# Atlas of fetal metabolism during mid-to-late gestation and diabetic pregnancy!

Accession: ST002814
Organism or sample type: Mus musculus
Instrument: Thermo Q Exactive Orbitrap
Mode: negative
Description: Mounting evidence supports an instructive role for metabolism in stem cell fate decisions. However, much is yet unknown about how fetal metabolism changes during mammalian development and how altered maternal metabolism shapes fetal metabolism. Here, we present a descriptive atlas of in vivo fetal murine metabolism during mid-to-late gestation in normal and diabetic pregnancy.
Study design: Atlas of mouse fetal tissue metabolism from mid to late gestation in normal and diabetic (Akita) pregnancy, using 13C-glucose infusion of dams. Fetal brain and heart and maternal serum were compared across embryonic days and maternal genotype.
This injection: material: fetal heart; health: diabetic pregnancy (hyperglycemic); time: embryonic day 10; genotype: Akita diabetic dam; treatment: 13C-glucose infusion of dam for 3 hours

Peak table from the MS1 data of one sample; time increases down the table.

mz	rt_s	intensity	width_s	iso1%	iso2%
243.1227	259	9.7e4	46	-	-
306.0674	259	7.2e4	25	-	-
162.0216	259	6.5e4	31	-	-
92.0371	259	5.6e4	37	-	-
78.9939	259	5.3e4	34	-	-
381.2016	259	4.5e4	97	-	-
181.0163	259	3.8e4	25	-	-
347.1100	259	3.6e4	43	-	-
286.1075	259	3.4e4	37	-	-
271.1181	259	3.3e4	31	-	-
182.9290	259	3.1e4	28	-	-
359.1236	259	2.8e4	34	-	-
125.0453	259	2.7e4	22	-	-
222.0760	259	2.6e4	31	-	-
409.1125	259	2.5e4	37	-	-
285.1334	259	2.1e4	56	-	-
201.1119	262	5.0e5	56	-	-
197.0207	262	3.7e5	40	-	-
133.0488	262	2.1e5	47	-	-
204.0858	262	1.0e5	78	-	-
130.0692	262	9.0e4	15	-	-
223.0097	262	7.8e4	34	-	-
144.0650	262	6.7e4	47	-	-
226.1073	262	5.9e4	65	-	-
207.0762	262	4.7e4	34	-	-
270.1008	262	4.2e4	22	-	-
224.0916	262	4.2e4	53	-	-
92.0459	262	3.9e4	22	-	-
95.9786	262	3.9e4	227	-	-
127.0134	262	3.6e4	65	-	-
166.0244	262	2.6e4	47	-	-
250.1075	262	2.4e4	75	-	-
183.1014	262	2.1e4	59	-	-
169.1219	262	2.0e4	19	-	-
299.1490	262	1.9e4	22	-	-
193.0704	266	1.0e5	37	-	-
89.0346	266	9.4e4	19	-	-
226.0823	266	5.7e4	43	-	-
89.0261	268	2.5e5	28	-	-
306.0569	268	1.1e5	19	21	-
130.0807	268	7.4e4	38	-	-
89.0276	268	6.5e4	28	-	-
231.1226	268	6.4e4	56	-	-
167.9303	268	4.1e4	12	-	-
180.0288	268	3.8e4	38	-	-
224.9753	268	3.5e4	16	-	-
130.0923	268	2.5e4	25	-	-
196.0716	268	2.4e4	31	-	-
145.0392	268	2.2e4	31	-	-
142.0858	268	1.9e4	22	-	-
89.0322	271	4.1e5	31	-	-
281.0980	271	2.4e5	19	-	-
171.0033	271	2.1e5	59	-	-
342.1200	271	1.3e5	16	-	-
302.0346	271	1.1e5	19	-	-
251.0310	271	7.8e4	31	-	-
280.0775	271	7.0e4	28	-	-
130.0909	271	6.6e4	38	-	-
179.9571	271	6.5e4	22	-	-
220.0918	271	6.3e4	34	-	-
156.9876	271	6.1e4	28	-	-
308.0726	271	5.1e4	19	-	-
130.0899	271	4.5e4	34	-	-
445.0476	271	3.8e4	19	-	-
301.0380	271	2.9e4	12	-	-
363.0897	271	2.5e4	22	-	-
121.0338	271	2.3e4	31	-	-
103.0134	275	2.6e5	28	-	-
217.0817	275	1.9e5	38	21	15
176.0551	275	1.1e5	35	-	-
130.1018	275	1.0e5	31	-	-
236.9788	275	8.1e4	25	-	-
358.0528	275	7.8e4	22	-	-
124.9825	275	6.3e4	22	-	-
209.9478	275	6.2e4	19	-	-
241.8978	275	5.9e4	16	-	-
158.1171	275	5.7e4	38	-	-
350.0804	275	4.0e4	19	-	-
375.0856	275	3.2e4	41	-	-
200.0512	275	3.1e4	19	-	-
267.0822	275	3.0e4	22	-	-
265.1030	275	2.9e4	19	-	-
484.1624	275	2.7e4	22	-	-
148.9687	275	2.3e4	13	-	-
283.0877	275	2.1e4	22	-	-
335.1700	275	1.7e4	19	-	-
328.0985	278	1.3e5	22	15	23
239.9864	278	1.2e5	28	-	-
300.1188	278	7.4e4	31	-	-
123.9872	278	6.9e4	35	-	-
281.0616	278	6.8e4	31	-	-
231.9424	278	5.5e4	19	-	-
444.1972	278	5.3e4	31	-	-
200.0012	278	3.6e4	41	-	-
170.0445	278	3.5e4	75	-	-
225.9253	278	3.4e4	16	-	-
291.0396	278	3.2e4	50	-	-
347.1391	278	2.8e4	19	-	-
205.0817	278	2.6e4	19	-	-
539.1854	278	2.6e4	13	-	-
161.0917	278	2.6e4	16	-	-
215.0550	278	2.0e4	25	-	-
146.9449	278	1.7e4	19	-	-
329.0843	278	1.4e4	25	-	-
151.0246	281	2.0e5	28	-	-
100.0515	281	7.8e4	50	-	-
215.9862	281	4.9e4	22	-	-
278.1236	281	4.7e4	31	-	-
341.1191	281	4.7e4	25	-	-
264.1081	281	4.6e4	44	-	-
131.0828	281	3.6e4	38	-	-
320.0836	281	3.3e4	25	-	-
284.1436	281	3.0e4	28	-	-
253.0491	281	2.5e4	31	-	-
184.9532	281	2.1e4	19	-	-
155.0290	281	1.7e4	22	-	-
186.9571	281	1.7e4	19	-	-
112.0137	284	2.4e5	28	-	-
179.0659	284	1.3e5	22	-	-
130.0696	284	8.7e4	34	-	-
136.0059	284	7.3e4	41	-	-
160.0964	284	7.3e4	44	-	-
165.0289	284	6.2e4	28	-	-
101.9793	284	3.8e4	31	-	-
250.0666	284	2.8e4	19	-	-
221.0656	284	2.3e4	41	-	-
182.0195	284	2.2e4	31	-	-
156.0288	284	2.0e4	41	-	-
211.0360	284	1.8e4	25	-	-
131.0083	287	1.9e5	32	-	-
187.0711	287	9.1e4	32	-	-
121.0130	287	6.9e4	41	-	-
202.1152	287	5.5e4	53	-	-
296.0725	287	5.4e4	16	-	-
390.1329	287	4.9e4	44	-	-
121.0386	287	3.0e4	50	-	-
257.0882	287	2.0e4	28	-	-
166.0780	287	1.8e4	22	-	-
154.9872	287	1.8e4	19	-	-
110.0345	287	1.6e4	19	-	-
178.0707	290	4.5e5	35	7	-
95.0236	290	3.7e5	31	5	-
144.0287	290	3.1e5	22	8	-
126.0182	290	1.2e5	28	-	-
209.0403	290	7.8e4	19	-	-
266.0621	290	7.2e4	16	-	-
223.9914	290	6.7e4	22	-	-
150.0380	290	6.5e4	28	-	-
130.1032	290	5.1e4	22	-	-
222.0258	290	4.5e4	28	-	-
180.0012	290	3.4e4	16	-	-
418.1280	290	2.4e4	38	-	-
108.0109	290	2.3e4	32	-	-
213.0519	290	2.0e4	19	-	-
229.0706	290	1.7e4	38	-	-
283.1323	290	1.4e4	13	-	-
119.0335	294	2.8e5	63	-	-
317.0995	294	1.9e5	41	-	-
171.0285	294	1.6e5	25	-	-
203.0660	294	9.0e4	22	-	-
140.9847	294	8.2e4	41	-	-
192.0322	294	5.9e4	44	-	-
189.0390	294	5.5e4	28	-	-
179.0199	294	3.8e4	19	-	-
162.0182	294	3.7e4	66	-	-
240.0868	294	2.4e4	47	-	-
135.0185	294	2.3e4	16	-	-
155.0700	294	1.9e4	41	-	-
148.0609	294	1.7e4	22	-	-
207.0650	294	1.6e4	13	-	-
284.0144	297	3.6e5	13	-	-
262.0325	297	1.1e5	19	-	-
156.0034	297	6.4e4	22	-	-
155.0335	297	6.3e4	44	-	-
130.0130	297	2.9e4	35	-	-
182.9289	297	2.8e4	78	-	-
112.9977	297	1.9e4	28	-	-
147.0648	297	1.7e4	28	-	-
149.0545	297	1.4e4	22	-	-
355.0538	300	4.4e5	16	-	-
126.9035	300	3.3e5	28	-	-
339.0587	300	1.5e5	16	-	-
344.0740	300	1.5e5	19	-	-
337.0431	300	1.2e5	41	30	-
316.1155	300	6.7e4	19	-	-
397.0654	300	6.7e4	16	-	-
403.1111	300	4.0e4	16	-	-
74.0233	300	3.8e4	44	-	-
351.0702	300	3.7e4	16	-	-
114.0182	300	3.0e4	110	-	-
215.8365	300	2.9e4	19	-	-
437.1676	300	2.9e4	25	-	-
100.0389	300	2.6e4	69	-	-
121.0095	300	2.2e4	28	-	-
295.0247	300	1.7e4	13	-	-
80.9728	303	2.1e5	13	-	-
130.0494	303	1.7e5	37	-	-
267.0726	303	5.0e4	35	-	-
352.0459	303	5.0e4	22	-	-
346.0898	303	4.8e4	28	-	-
